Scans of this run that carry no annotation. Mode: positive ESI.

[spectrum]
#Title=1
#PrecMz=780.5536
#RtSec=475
        MZ norm. int.
   780.555       1000
   721.484        121
   597.479        113
   369.352         76
   146.980         36
   721.461         22
   361.272         15

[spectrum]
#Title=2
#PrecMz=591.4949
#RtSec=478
        MZ norm. int.
   591.495       1000
   445.378        158

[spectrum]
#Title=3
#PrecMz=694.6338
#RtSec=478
        MZ norm. int.
   579.533       1000
   694.632        358
   100.112        104
   407.250         28

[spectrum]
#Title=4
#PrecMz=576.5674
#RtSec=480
        MZ norm. int.
   576.563       1000
   236.241        737
   559.381        464
   102.127        148

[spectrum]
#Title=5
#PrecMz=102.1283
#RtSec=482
        MZ norm. int.
   102.130       1000
    60.083        196
    60.049        107
    60.060         14
    74.096          9

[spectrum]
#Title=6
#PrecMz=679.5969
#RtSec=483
        MZ norm. int.
   679.597       1000
    59.064        127

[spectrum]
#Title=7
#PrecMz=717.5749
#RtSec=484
        MZ norm. int.
   184.083       1000
    59.065        849

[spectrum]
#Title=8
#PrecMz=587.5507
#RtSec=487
        MZ norm. int.
   587.553       1000
   514.454        151
   514.468         69
   123.121         13

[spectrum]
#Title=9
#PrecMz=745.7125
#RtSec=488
        MZ norm. int.
   628.601       1000
   745.721        457
   646.605        277
   604.531        272
   184.073        266
   610.598        159
   264.271        132
   685.439        120
   604.588         91
   377.217         89
   185.079         88
   646.625         70
   685.488         48
   280.267         46

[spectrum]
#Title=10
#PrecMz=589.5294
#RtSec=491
        MZ norm. int.
   589.529       1000
    59.064        159
   221.115         60

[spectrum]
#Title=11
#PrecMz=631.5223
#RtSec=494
        MZ norm. int.
   631.522       1000
   441.376        114
   413.273         55

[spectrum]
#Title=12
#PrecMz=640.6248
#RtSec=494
        MZ norm. int.
   640.619       1000
   605.546        863
   622.615        368
   341.295        206
   339.293        184
   250.177         79
   413.267         68
   341.313         31
   121.102         18

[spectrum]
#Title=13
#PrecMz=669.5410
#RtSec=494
        MZ norm. int.
    59.064       1000

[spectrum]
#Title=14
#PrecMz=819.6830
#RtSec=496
        MZ norm. int.
   184.073       1000
   429.242        723
   185.078        387
   761.577        330
   186.079        273
   801.688        242
   699.489        194
   761.593        178
   816.674         84
   760.587         81
   815.701         77
   817.092         63
   760.518         61
   636.542         55

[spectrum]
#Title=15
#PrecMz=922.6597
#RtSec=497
        MZ norm. int.
   922.670       1000
   837.692        311
   778.598        236
   837.665        146
   355.068        116
   840.704         60
   837.632         40
   778.636         38

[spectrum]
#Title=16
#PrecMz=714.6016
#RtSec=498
        MZ norm. int.
   369.350       1000
   714.601        763
   697.567         80
   369.387         58
   287.284         39
   189.165         35
   233.225         35
   105.071         31
   147.117         28

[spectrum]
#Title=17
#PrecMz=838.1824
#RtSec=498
        MZ norm. int.
   778.610       1000
   654.615        810
   779.616        101
   655.613         42

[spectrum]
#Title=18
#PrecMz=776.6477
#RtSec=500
        MZ norm. int.
   776.656       1000
   184.073        173
   716.461         14
   356.966         10
    89.069         10
   125.005         10
   591.359          8
   133.087          8

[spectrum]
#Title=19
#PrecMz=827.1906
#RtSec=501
        MZ norm. int.
   815.699       1000
   816.706        947
   827.183        894
   184.076        479
   779.614        272
   778.608        208
   654.612        172
   767.576         67
   778.638         57
   632.631         55
   817.707         52
   797.657         49
   185.079         46
   655.603         39

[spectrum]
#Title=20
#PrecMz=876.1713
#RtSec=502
        MZ norm. int.
   876.175       1000
   184.074        495
   817.713        444
   816.609        292
   837.663        279
   846.148        263
   838.674        199
   845.665        166
   788.605         99
   840.654         91
   817.691         79
   185.081         75
   654.607         60
   654.627         60

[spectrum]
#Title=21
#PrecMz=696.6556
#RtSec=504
        MZ norm. int.
   581.543       1000
   696.647        315
   369.351        268
   100.112        103
   579.545         81
   679.427         64
   579.523         50
   623.371         42
   679.472         40
   323.222         38
   636.498         37
   408.262         33
   511.238         32
   661.554         30

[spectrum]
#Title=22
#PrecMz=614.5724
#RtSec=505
        MZ norm. int.
   579.533       1000
   614.574        147
   341.305        101
   313.275         79
   597.544         43
   597.387         22

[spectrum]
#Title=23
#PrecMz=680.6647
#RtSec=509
        MZ norm. int.
   680.666       1000
   663.466        716
   607.402        499
   407.319        497
   663.438        380
   551.326        312
   383.311        296
   575.511        283
   383.325        237
   575.494        212
   495.257        173
   463.381        156
   603.540        153
   381.309        142

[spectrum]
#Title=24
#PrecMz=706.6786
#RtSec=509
        MZ norm. int.
   706.677       1000
   463.387         96
    59.067         94
   336.221         82
   545.461         78
   435.334         70
   463.366         48

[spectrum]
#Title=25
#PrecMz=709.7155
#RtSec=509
        MZ norm. int.
   709.717       1000
   604.595        220
    88.113        152
   622.607         89
   622.631         45

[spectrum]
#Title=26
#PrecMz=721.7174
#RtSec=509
        MZ norm. int.
   604.599       1000
   721.717        459
   580.530        276
   622.610        265
   661.530        201
   580.551        200
   433.357        163
   369.353        160
    59.063        158
   633.469        123
   370.360        122
   236.234        120
   604.624        120
   323.219         97

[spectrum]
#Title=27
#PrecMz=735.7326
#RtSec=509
        MZ norm. int.
   735.734       1000
    88.113        236
   630.611        163
   618.620        121
   636.635        102
   184.073         66
   184.082         49
    59.064         37
   647.437         21
   630.644         20

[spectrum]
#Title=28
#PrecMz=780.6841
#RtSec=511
        MZ norm. int.
   780.687       1000
   721.483        225
   100.113         78
   597.499         72
   184.074         41
   352.191         26
   351.190         21
   465.250         18
   146.979         17
   778.125         16
   333.171         15
    59.061         13
   597.469         10
   575.499         10

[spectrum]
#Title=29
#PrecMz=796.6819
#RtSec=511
        MZ norm. int.
   796.682       1000
   184.072        265
   747.481        246
   184.081        122

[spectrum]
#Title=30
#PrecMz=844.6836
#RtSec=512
        MZ norm. int.
   844.685       1000
   827.683        139
   184.075        135
   351.140         60
   786.599         46
   785.569         37
   407.204         33
   837.680         28
   589.409         24
   407.186         23
   463.265         21
   801.576         18
   784.560         18
   243.083         15

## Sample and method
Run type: pooled QC
Method: positive mode
Study: Metabolomics Workbench ST000671 - GNPS - LCR/HCR rat mitochondrial study
Tags: Metabolomics Workbench, ST000671, MS analysis
